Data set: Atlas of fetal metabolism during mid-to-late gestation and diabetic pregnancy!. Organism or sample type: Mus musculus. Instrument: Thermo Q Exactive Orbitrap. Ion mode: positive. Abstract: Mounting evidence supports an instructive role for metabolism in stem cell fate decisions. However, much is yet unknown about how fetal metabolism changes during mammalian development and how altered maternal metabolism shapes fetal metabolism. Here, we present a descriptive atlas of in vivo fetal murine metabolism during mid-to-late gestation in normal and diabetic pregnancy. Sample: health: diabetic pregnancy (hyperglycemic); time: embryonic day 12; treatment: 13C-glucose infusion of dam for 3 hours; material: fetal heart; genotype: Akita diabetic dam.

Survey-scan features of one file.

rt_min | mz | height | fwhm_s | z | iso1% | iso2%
24.93 | 155.1173 | 4.9e3 | 108 | - | - | -
24.93 | 195.1372 | 4.4e3 | 90 | - | - | -
24.93 | 269.2099 | 4.1e3 | 18 | - | - | -
24.93 | 188.1639 | 3.8e3 | 18 | - | - | -
25.11 | 171.1197 | 7.3e3 | 36 | - | - | -
25.11 | 409.2429 | 4.6e3 | 64 | - | - | -
25.11 | 232.1899 | 4.1e3 | 94 | - | - | -
25.11 | 101.0598 | 3.8e3 | 39 | - | - | -
25.17 | 161.1167 | 4.0e3 | 53 | - | - | -
25.23 | 212.1766 | 3.1e4 | 36 | - | - | -
25.23 | 212.0144 | 2.8e4 | 18 | - | - | -
25.23 | 171.0528 | 9.3e3 | 39 | - | - | -
25.23 | 241.1788 | 4.9e3 | 74 | - | - | -
25.29 | 171.0873 | 8.7e3 | 53 | - | - | -
25.35 | 230.2470 | 5.1e4 | 42 | 1 | 16 | -
25.35 | 111.0805 | 4.9e3 | 220 | - | - | -
25.35 | 184.9654 | 4.2e3 | 82 | - | - | -
25.41 | 171.1195 | 8.6e3 | 38 | - | - | -
25.41 | 230.1298 | 5.9e3 | 25 | - | - | -
25.41 | 138.0909 | 4.8e3 | 140 | - | - | -
25.41 | 127.1115 | 4.4e3 | 43 | - | - | -
25.41 | 241.1440 | 4.3e3 | 28 | - | - | -
25.41 | 254.1489 | 4.2e3 | 32 | - | - | -
25.47 | 135.1165 | 6.8e3 | 151 | - | - | -
25.53 | 212.0623 | 2.6e4 | 14 | - | - | -
25.53 | 212.1310 | 2.1e4 | 42 | - | - | -
25.53 | 171.1038 | 5.9e3 | 88 | - | - | -
25.53 | 341.2167 | 5.6e3 | 134 | - | - | -
25.53 | 243.1945 | 5.1e3 | 186 | - | - | -
25.53 | 194.1284 | 4.2e3 | 46 | - | - | -
25.59 | 194.1533 | 1.0e4 | 57 | - | - | -
25.59 | 211.1432 | 4.5e3 | 91 | - | - | -
25.59 | 388.3405 | 3.6e3 | 25 | - | - | -
25.64 | 212.1743 | 1.5e4 | 39 | - | - | -
25.64 | 304.2986 | 1.5e4 | 53 | - | - | -
25.64 | 212.0753 | 8.0e3 | 32 | - | - | -
25.64 | 218.1097 | 4.7e3 | 126 | - | - | -
25.64 | 231.1582 | 4.7e3 | 68 | - | - | -
25.64 | 143.0698 | 4.4e3 | 67 | - | - | -
25.70 | 212.0588 | 2.4e4 | 92 | - | - | -
25.70 | 213.0939 | 1.9e4 | 126 | - | - | -
25.70 | 128.0703 | 4.9e3 | 75 | - | - | -
25.70 | 208.1619 | 4.0e3 | 112 | - | - | -
25.70 | 167.0812 | 3.5e3 | 31 | - | - | -
25.76 | 333.1879 | 4.3e3 | 28 | - | - | -
25.82 | 408.3668 | 4.0e3 | 25 | - | - | -
25.88 | 208.1904 | 4.8e3 | 70 | - | - | -
25.88 | 144.0804 | 4.0e3 | 42 | - | - | -
25.94 | 202.2158 | 2.3e4 | 42 | - | - | -
25.94 | 209.1528 | 5.2e3 | 114 | - | - | -
25.94 | 323.1685 | 5.1e3 | 101 | - | - | -
25.94 | 91.0545 | 5.0e3 | 74 | - | - | -
25.94 | 181.1328 | 4.6e3 | 25 | - | - | -
25.99 | 171.1197 | 8.7e3 | 39 | - | - | -
25.99 | 490.9781 | 5.3e3 | 39 | - | - | -
25.99 | 211.0666 | 4.7e3 | 95 | - | - | -
25.99 | 209.0593 | 4.5e3 | 18 | - | - | -
25.99 | 193.1581 | 4.3e3 | 49 | - | - | -
26.11 | 171.1047 | 5.8e3 | 98 | - | - | -
26.11 | 119.0854 | 4.4e3 | 73 | - | - | -
26.11 | 278.2104 | 3.8e3 | 53 | - | - | -
26.17 | 228.2676 | 8.1e3 | 92 | - | - | -
26.17 | 452.3928 | 5.0e3 | 49 | - | - | -
26.17 | 225.1837 | 4.7e3 | 42 | - | - | -
26.23 | 250.1041 | 4.0e3 | 32 | - | - | -
26.29 | 212.0524 | 1.2e4 | 56 | - | - | -
26.29 | 171.1197 | 8.3e3 | 31 | - | - | -
26.29 | 214.2521 | 5.6e3 | 131 | - | - | -
26.29 | 116.1069 | 4.2e3 | 101 | - | - | -
26.29 | 515.9857 | 3.9e3 | 60 | - | - | -
26.35 | 196.1326 | 3.9e3 | 49 | - | - | -
26.35 | 81.0174 | 3.9e3 | 49 | - | - | -
26.40 | 138.0909 | 4.2e3 | 46 | - | - | -
26.46 | 171.0532 | 5.4e3 | 35 | - | - | -
26.46 | 140.0701 | 4.4e3 | 42 | - | - | -
26.52 | 212.1261 | 2.8e4 | 35 | - | - | -
26.52 | 161.1167 | 4.5e3 | 94 | - | - | -
26.52 | 94.0654 | 4.0e3 | 45 | - | - | -
26.58 | 186.2211 | 3.8e4 | 209 | - | - | -
26.58 | 174.1847 | 4.5e3 | 24 | - | - | -
26.58 | 213.1949 | 4.5e3 | 56 | - | - | -
26.58 | 319.1652 | 4.2e3 | 59 | - | - | -
26.64 | 229.1261 | 4.4e3 | 205 | - | - | -
26.64 | 211.0960 | 4.0e3 | 21 | - | - | -
26.64 | 181.1329 | 3.9e3 | 38 | - | - | -
26.70 | 212.0496 | 9.5e3 | 42 | - | - | -
26.70 | 200.2365 | 7.9e3 | 95 | - | - | -
26.70 | 185.1278 | 4.0e3 | 53 | - | - | -
26.76 | 158.1899 | 3.0e4 | 76 | - | - | -
26.76 | 171.1194 | 8.6e3 | 55 | - | - | -
26.76 | 187.2243 | 5.4e3 | 94 | - | - | -
26.76 | 254.1489 | 4.4e3 | 56 | - | - | -
26.76 | 241.1440 | 4.3e3 | 55 | - | - | -
26.81 | 214.2160 | 5.9e3 | 52 | - | - | -
26.81 | 422.1829 | 4.9e3 | 169 | - | - | -
26.81 | 199.0962 | 4.1e3 | 112 | - | - | -
26.87 | 194.1534 | 7.5e3 | 55 | - | - | -
26.87 | 224.0906 | 4.2e3 | 28 | - | - | -
26.87 | 388.3404 | 4.0e3 | 31 | - | - | -
26.87 | 209.1526 | 3.7e3 | 31 | - | - | -
26.92 | 212.1164 | 8.8e3 | 55 | - | - | -
26.92 | 135.1165 | 5.6e3 | 62 | - | - | -
26.92 | 361.1741 | 4.1e3 | 24 | - | - | -
26.92 | 144.0804 | 3.8e3 | 31 | - | - | -
27.04 | 201.1478 | 5.0e3 | 229 | - | - | -
27.04 | 215.1017 | 4.2e3 | 20 | - | - | -
27.04 | 129.0656 | 4.1e3 | 52 | - | - | -
27.10 | 81.0174 | 4.0e3 | 65 | - | - | -
27.16 | 231.1583 | 4.8e3 | 34 | - | - | -
27.16 | 241.2155 | 4.7e3 | 38 | - | - | -
27.16 | 215.1381 | 4.4e3 | 38 | - | - | -
27.16 | 103.0867 | 4.3e3 | 41 | - | - | -
27.16 | 225.1841 | 4.3e3 | 28 | - | - | -
27.16 | 108.0808 | 4.0e3 | 41 | - | - | -
27.21 | 224.1275 | 4.7e3 | 21 | - | - | -
27.21 | 138.0546 | 4.1e3 | 20 | - | - | -
27.21 | 309.1796 | 4.0e3 | 27 | - | - | -
27.27 | 110.0601 | 4.3e3 | 27 | - | - | -
27.33 | 213.0939 | 2.2e4 | 41 | - | - | -
27.33 | 468.3872 | 5.5e3 | 69 | - | - | -
27.33 | 408.3667 | 4.9e3 | 52 | - | - | -
27.38 | 252.2058 | 4.5e3 | 31 | - | - | -
27.38 | 193.1581 | 3.9e3 | 38 | - | - | -
27.38 | 104.0823 | 3.8e3 | 24 | - | - | -
27.45 | 212.0144 | 1.6e4 | 45 | - | - | -
27.45 | 199.1322 | 5.0e3 | 48 | - | - | -
27.50 | 91.0545 | 4.8e3 | 31 | - | - | -
27.56 | 212.1026 | 2.1e4 | 172 | - | - | -
27.67 | 319.1652 | 4.2e3 | 27 | - | - | -
